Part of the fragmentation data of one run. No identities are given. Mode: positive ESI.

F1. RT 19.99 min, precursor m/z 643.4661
295.110, 0.01
297.152, 0.01
470.303, 0.01
507.199, 0.01
513.368, 0.01
587.423, 0.01
624.271, 0.01
624.432, 0.01
625.256, 0.01
625.432, 0.01
627.434, 0.01
641.452, 0.01
643.464, 1.00

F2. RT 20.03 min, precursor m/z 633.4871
102.091, 0.47
106.065, 0.14
280.138, 0.12
294.235, 0.15
296.143, 0.15
313.123, 0.16
317.240, 0.17
336.227, 0.17
337.230, 0.20
448.189, 0.14
474.254, 0.20
481.185, 0.14
489.370, 0.16
490.269, 0.15
495.296, 0.14
507.385, 0.18
597.442, 0.17
615.470, 1.00
616.308, 0.27
616.477, 0.69
617.473, 0.19
631.390, 0.13

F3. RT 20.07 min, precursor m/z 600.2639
269.105, 0.10
295.118, 0.18
296.127, 0.11
312.119, 0.41
313.118, 0.09
319.125, 0.20
338.128, 0.46
339.132, 0.08
348.114, 1.00
349.113, 0.43
350.136, 0.08
351.151, 0.23
362.124, 0.30
363.143, 0.09
394.144, 0.08
395.158, 0.09
404.145, 0.09
405.132, 0.07
436.170, 0.21
437.163, 0.12
541.379, 0.07
598.382, 0.36

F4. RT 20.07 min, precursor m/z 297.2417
85.122, 0.33
91.052, 0.33
93.066, 1.00
96.077, 0.96
97.059, 0.96
104.066, 0.67
105.065, 0.96
106.056, 0.86
107.109, 0.42
109.098, 0.88
115.030, 0.18
119.084, 0.86
125.038, 0.75
145.904, 0.30
220.859, 0.61
255.081, 0.61
257.119, 0.35
270.272, 0.61
281.256, 0.84
285.118, 0.49
294.112, 0.30
295.211, 0.49

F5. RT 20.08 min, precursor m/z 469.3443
91.049, 0.10
105.060, 0.03
119.085, 0.04
121.095, 0.03
130.082, 0.04
280.100, 0.03
293.105, 0.05
295.123, 0.41
296.125, 0.10
297.133, 0.07
333.286, 0.03
334.281, 0.05
338.128, 0.65
339.130, 0.18
340.120, 0.03
348.090, 0.03
351.299, 0.07
363.208, 0.03
451.324, 0.08
467.209, 0.06
467.315, 0.10
469.339, 1.00

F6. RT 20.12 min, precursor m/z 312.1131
91.048, 0.01
111.080, 0.01
113.045, 0.01
119.087, 0.02
120.046, 0.01
135.076, 0.01
140.047, 0.10
147.123, 0.01
167.064, 0.12
185.064, 0.03
213.064, 0.02
265.190, 0.03
266.171, 0.02
267.086, 0.01
275.182, 0.01
277.203, 0.03
293.208, 0.02
294.151, 0.01
296.964, 0.01
297.051, 0.02
304.708, 0.02
312.113, 1.00

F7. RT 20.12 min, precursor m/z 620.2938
95.083, 0.11
102.091, 0.45
155.070, 0.11
295.122, 0.14
319.236, 0.07
327.139, 0.55
328.140, 0.08
338.134, 0.13
345.156, 0.32
346.161, 0.11
431.188, 0.21
455.363, 0.14
467.209, 0.18
476.268, 0.39
517.223, 0.13
567.450, 0.87
568.456, 0.39
569.453, 0.12
585.455, 1.00
586.467, 0.39
603.475, 0.66
604.470, 0.31

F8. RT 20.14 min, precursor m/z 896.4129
281.114, 0.30
337.239, 0.24
339.150, 0.28
346.157, 0.27
367.142, 1.00
385.172, 0.22
394.154, 0.26
450.196, 0.44
453.174, 0.22
468.200, 0.63
471.165, 0.34
500.205, 0.25
519.241, 0.28
539.203, 0.29
604.266, 0.36
605.267, 0.41
625.242, 0.27
643.252, 0.23
690.311, 0.27
776.303, 0.23
881.379, 0.52
882.390, 0.24

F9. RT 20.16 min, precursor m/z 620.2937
102.087, 0.56
155.071, 0.31
295.121, 0.25
327.141, 1.00
338.123, 0.29
345.153, 0.75
350.124, 0.21
413.186, 0.22
431.194, 0.45
455.364, 0.21
462.264, 0.22
467.206, 0.52
476.264, 0.47
499.227, 0.16
517.234, 0.17
567.448, 0.75
568.446, 0.35
585.463, 0.91
586.470, 0.34
603.467, 0.72
604.476, 0.25
620.297, 0.17

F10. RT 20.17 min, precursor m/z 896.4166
281.102, 0.87
345.144, 0.58
367.134, 1.00
385.149, 0.45
431.195, 0.31
432.188, 0.48
433.188, 0.47
449.197, 0.50
453.181, 0.68
465.171, 0.29
467.187, 0.32
471.184, 0.24
517.257, 0.23
518.255, 0.42
519.238, 0.31
539.208, 0.39
557.244, 0.24
604.267, 0.43
605.278, 0.38
625.245, 0.31
881.553, 0.22
882.325, 0.21

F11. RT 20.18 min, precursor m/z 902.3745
281.100, 0.48
346.101, 0.55
362.116, 0.71
367.132, 0.96
377.193, 0.52
439.215, 0.56
459.462, 0.56
460.361, 0.87
461.143, 1.00
471.280, 0.68
473.181, 0.61
489.324, 0.49
503.656, 0.49
514.382, 0.49
517.342, 0.58
536.204, 0.51
541.114, 0.60
594.293, 0.49
621.259, 0.52
629.252, 0.55
774.449, 0.51
872.301, 0.57

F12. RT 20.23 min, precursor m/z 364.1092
104.065, 0.03
105.072, 0.04
107.073, 0.04
126.048, 0.05
178.892, 0.03
268.092, 0.07
279.097, 0.03
292.101, 0.11
292.712, 0.03
293.106, 0.37
294.112, 0.13
295.117, 0.04
307.093, 0.06
312.083, 0.03
316.194, 0.03
321.100, 0.41
322.106, 0.10
339.076, 0.06
346.148, 0.04
348.157, 0.04
362.232, 0.05
364.110, 1.00

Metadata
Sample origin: Streptomyces fradiae
MS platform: micrOTOF-Q II
Sample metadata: medium: A1 liquid medium; method: C18 reverse phase, ESI positive, micrOTOF-Q II; insecticidal activity class: A; material: bacterial culture extract; extract: ethyl acetate
Project: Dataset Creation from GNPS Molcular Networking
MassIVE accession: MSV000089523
